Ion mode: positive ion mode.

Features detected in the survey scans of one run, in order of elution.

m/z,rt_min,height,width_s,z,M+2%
520.5122,0.35,4.4e4,6,-,-
466.2054,0.41,1.4e5,10,1,-
213.1245,0.41,8.5e4,7,-,-
478.1962,0.41,6.2e4,5,-,-
475.2001,0.41,6.0e4,5,-,-
204.0878,0.41,5.9e4,9,-,-
355.1569,0.41,5.8e4,9,-,-
363.1577,0.41,5.8e4,11,-,-
537.2437,0.41,5.2e4,14,-,-
449.1947,0.41,5.2e4,18,-,-
367.1580,0.41,5.0e4,9,-,-
637.2913,0.41,4.8e4,14,-,-
373.1687,0.41,4.8e4,11,-,-
468.2113,0.41,4.5e4,9,-,-
325.1442,0.41,4.4e4,11,-,-
371.1516,0.41,4.4e4,11,-,-
373.1335,0.41,4.3e4,9,-,-
385.1681,0.41,4.2e4,12,-,-
488.1970,0.41,4.1e4,10,-,-
457.1783,0.41,4.0e4,9,-,-
527.2207,0.41,3.6e4,9,-,-
390.1418,0.41,3.6e4,5,-,-
667.3025,0.41,3.5e4,11,-,-
186.0769,0.41,3.3e4,9,-,-
116.0710,0.44,8.8e4,7,-,-
229.1196,0.44,8.1e4,9,-,-
357.1742,0.44,6.6e4,11,-,-
188.0926,0.44,6.6e4,11,-,-
242.1105,0.44,6.5e4,7,-,-
345.1384,0.44,6.1e4,7,-,-
436.1909,0.44,5.7e4,16,-,-
342.1397,0.44,5.4e4,10,-,-
375.1801,0.44,5.1e4,11,-,-
446.2131,0.44,5.1e4,16,-,-
325.1139,0.44,5.1e4,7,-,-
493.2145,0.44,5.0e4,18,-,-
331.1240,0.44,4.9e4,13,-,-
276.1142,0.44,4.6e4,7,-,-
226.1110,0.44,4.5e4,8,-,-
270.1029,0.44,4.4e4,7,-,-
